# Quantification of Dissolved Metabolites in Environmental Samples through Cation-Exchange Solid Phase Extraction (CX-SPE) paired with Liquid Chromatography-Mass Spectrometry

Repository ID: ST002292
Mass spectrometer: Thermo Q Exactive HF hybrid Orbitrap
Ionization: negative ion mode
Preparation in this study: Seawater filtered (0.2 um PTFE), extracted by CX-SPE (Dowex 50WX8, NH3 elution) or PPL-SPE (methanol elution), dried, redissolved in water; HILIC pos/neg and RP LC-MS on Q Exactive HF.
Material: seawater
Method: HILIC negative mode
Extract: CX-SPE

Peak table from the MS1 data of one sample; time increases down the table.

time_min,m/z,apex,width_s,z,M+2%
15.48,90.009,2.5e5,8,-,-
15.48,108.019,2.4e5,7,-,-
15.48,121.040,1.7e5,23,-,-
15.48,116.024,1.4e5,8,-,-
15.48,89.013,1.1e5,9,-,-
15.48,104.024,8.9e4,5,-,-
15.48,160.062,7.4e4,4,-,-
15.48,114.935,7.1e4,4,-,-
15.48,117.020,5.4e4,9,-,-
15.48,94.040,4.8e4,14,-,-
15.48,223.073,4.6e4,7,-,-
15.48,150.970,4.5e4,10,-,-
15.48,147.056,4.3e4,14,-,-
15.48,197.083,4.2e4,12,-,-
15.48,155.035,4.1e4,14,-,-
15.51,134.864,4.1e4,69,-,-
15.53,157.011,4.5e4,12,-,-
15.54,114.935,7.9e4,5,-,-
15.54,270.008,6.8e4,10,-,-
15.54,61.017,5.6e4,12,-,-
15.56,227.093,5.6e4,25,-,-
15.56,348.870,4.2e4,16,-,-
15.59,189.040,1.1e5,13,-,-
15.59,286.913,5.5e4,8,-,-
15.59,350.870,4.6e4,31,-,-
15.62,61.002,1.9e5,5,-,-
15.62,114.935,9.0e4,4,-,-
15.62,61.027,5.4e4,19,-,-
15.64,122.035,2.4e5,10,-,-
15.64,129.018,4.5e4,18,-,-
15.66,141.000,1.2e5,5,-,-
15.66,173.009,4.1e4,13,-,-
15.74,139.998,5.6e4,13,-,-
15.76,93.033,1.2e5,9,-,-
15.77,195.992,2.5e5,11,-,-
15.81,215.997,6.9e4,13,-,-
15.82,122.035,2.6e5,14,-,-
15.82,175.024,1.9e5,12,-,-
15.82,164.895,8.1e4,20,-,-
15.82,161.893,7.8e4,22,-,-
15.82,61.027,6.5e4,52,-,-
15.84,135.970,1.4e5,12,-,-
15.84,159.893,1.2e5,22,-,-
15.84,237.871,8.7e4,23,-,-
15.84,114.935,8.4e4,11,-,-
15.84,212.130,6.2e4,37,-,-
15.84,125.899,6.1e4,36,-,-
15.84,118.967,5.7e4,10,-,-
15.86,182.971,1.5e5,12,-,-
15.86,156.894,1.1e5,21,-,-
15.86,158.892,7.4e4,20,-,-
15.86,239.871,5.5e4,24,-,-
15.87,160.892,1.2e5,23,-,-
15.87,242.873,5.6e4,23,-,-
15.89,162.893,1.8e5,24,-,-
15.89,269.950,1.5e5,17,-,-
15.89,238.870,1.0e5,21,-,-
15.89,234.872,9.3e4,22,-,-
15.89,227.094,6.1e4,15,-,-
15.91,61.001,2.3e5,5,-,-
15.94,61.996,2.7e5,11,-,-
15.95,172.983,2.4e5,12,-,-
15.95,240.871,1.4e5,23,-,-
15.95,141.000,1.2e5,20,-,-
15.95,212.878,5.6e4,30,-,-
15.95,153.030,4.1e4,48,-,-
15.97,122.035,2.9e5,11,-,-
15.97,177.983,1.2e5,19,-,-
15.97,236.870,5.6e4,23,-,-
15.99,116.024,1.2e5,23,-,-
15.99,139.006,6.6e4,29,-,-
15.99,61.027,5.9e4,23,-,-
15.99,216.981,5.2e4,10,-,-
15.99,158.055,4.2e4,25,-,-
16.07,206.046,8.5e4,61,-,-
16.07,116.982,8.2e4,41,-,-
16.07,61.005,4.7e4,36,-,-
16.09,141.000,1.2e5,43,-,-
16.09,272.019,5.6e4,198,-,-
16.12,212.134,6.0e4,65,-,-
16.12,61.017,5.3e4,37,-,-
16.12,148.112,5.3e4,214,-,-
16.14,111.019,1.4e5,33,-,-
16.14,69.008,1.1e5,10,-,-
16.14,227.093,6.3e4,25,-,-
16.18,109.941,6.6e4,59,-,-
16.20,142.040,5.8e4,11,-,-
16.22,122.035,3.4e5,11,-,-
16.22,61.001,2.2e5,7,-,-
16.25,161.008,9.9e4,11,-,-
16.27,117.018,3.3e5,13,-,-
16.27,61.996,2.8e5,17,-,-
16.27,134.894,2.5e5,23,-,-
16.27,200.986,2.1e5,5,-,-
16.27,99.925,1.1e5,30,-,-
16.27,212.018,6.6e4,78,-,-
16.27,196.903,4.7e4,29,-,-
16.28,195.906,1.6e5,30,-,-
16.28,136.891,9.3e4,14,-,-
16.28,245.972,5.1e4,18,-,-
16.28,242.105,4.2e4,40,-,-
16.30,137.940,3.0e5,79,-,-
16.30,114.933,1.1e5,24,-,-
16.30,273.884,4.2e4,14,-,-
16.32,143.107,1.1e5,52,-,-
16.32,192.911,6.4e4,19,-,-
16.33,117.928,2.3e5,25,-,-
16.35,118.926,5.3e4,22,-,-
16.38,272.884,1.7e5,18,-,-
16.38,320.896,6.9e4,18,-,-
16.38,139.937,5.0e4,73,-,-
16.40,94.029,1.1e5,22,-,-
16.40,255.100,4.1e4,67,-,-
16.42,61.001,3.1e5,5,-,-
16.43,157.011,5.8e4,20,-,-
16.48,116.024,1.1e5,14,-,-
16.55,61.002,1.9e5,7,-,-
16.56,181.976,5.8e4,14,-,-
16.58,227.094,6.2e4,28,-,-
16.60,122.035,3.6e5,22,-,-
16.60,223.987,5.2e4,10,-,-
16.61,136.942,1.4e5,112,-,-
16.61,138.987,4.4e4,46,-,-
16.70,61.027,6.8e4,21,-,-
16.71,61.996,2.7e5,39,-,-
16.71,125.899,5.3e4,25,-,-
16.73,144.988,1.0e5,13,-,-
16.73,117.019,6.6e4,7,-,-
16.75,114.935,8.6e4,129,-,-
16.75,116.933,4.4e4,38,-,-
16.76,258.921,6.1e4,73,-,-
16.81,100.039,1.2e5,295,-,-
16.83,69.008,9.6e4,12,-,-
16.83,85.040,8.7e4,81,-,-
16.83,79.029,6.1e4,19,-,-
16.83,61.027,5.2e4,17,-,-
16.84,217.976,7.9e4,14,-,-
16.86,131.993,2.2e5,11,-,-
16.86,139.975,4.2e4,56,-,-
16.89,298.914,5.4e4,117,-,-
16.93,183.988,1.1e5,14,-,-
16.93,141.000,1.1e5,14,-,-
16.94,213.966,1.3e5,14,-,-
16.99,206.163,5.0e4,35,-,-
16.99,155.035,4.9e4,19,-,-
16.99,132.867,4.5e4,18,-,-
17.04,61.002,2.3e5,8,-,-
17.06,111.019,1.5e5,40,-,-
17.06,61.027,6.6e4,27,-,-
17.06,190.062,4.5e4,29,-,-
17.08,212.132,6.5e4,45,-,-
17.11,360.889,4.9e4,28,-,-
17.14,168.041,4.1e4,26,-,-
17.19,105.045,3.3e5,12,-,-
17.19,245.971,4.7e4,16,-,-
17.19,148.062,4.6e4,34,-,-
17.21,96.984,1.1e5,262,-,-
17.21,110.939,8.7e4,120,-,-
17.21,155.045,4.2e4,88,-,-
17.22,242.176,6.0e4,31,-,-
17.22,181.991,4.8e4,15,-,-
17.24,61.017,4.9e4,7,-,-
17.27,118.941,3.6e5,110,-,-
17.27,191.019,1.8e5,330,-,-
17.27,184.983,5.4e4,12,-,-
17.27,235.122,4.4e4,15,-,-
17.29,129.987,1.0e5,8,-,-
17.29,200.986,9.8e4,8,-,-
17.29,214.989,6.3e4,21,-,-
17.29,139.965,4.4e4,41,-,-
17.32,164.961,5.2e4,12,-,-
17.32,187.098,4.1e4,140,-,-
17.34,260.983,9.0e4,18,-,-
17.38,227.088,5.0e4,34,-,-
17.39,61.017,6.9e4,13,-,-
17.41,139.006,7.5e4,42,-,-
17.43,220.936,5.1e4,46,-,-
17.46,61.027,5.9e4,32,-,-
17.47,61.001,2.2e5,4,-,-
17.47,117.020,6.0e4,6,-,-
17.47,84.044,4.2e4,10,-,-
17.49,200.986,1.0e5,7,-,-
17.49,198.954,1.0e5,183,-,-
17.49,108.039,1.0e5,86,-,-
17.49,61.036,6.2e4,56,-,-
17.49,143.915,5.2e4,12,-,-
17.51,148.965,1.8e5,13,-,-
17.51,188.094,4.3e4,49,-,-
17.53,209.009,1.0e5,11,-,-
17.59,93.045,4.8e4,15,-,-
17.61,61.996,2.8e5,38,-,-
17.61,141.000,1.3e5,41,-,-
17.62,219.088,4.2e4,13,-,-
17.64,137.035,1.9e5,60,-,-
17.64,76.987,1.3e5,6,-,-
17.64,127.050,1.2e5,43,-,-
17.64,183.067,1.1e5,14,-,-
17.64,160.062,1.0e5,13,-,-
17.64,115.014,6.2e4,23,-,-
17.64,239.105,6.1e4,20,-,-
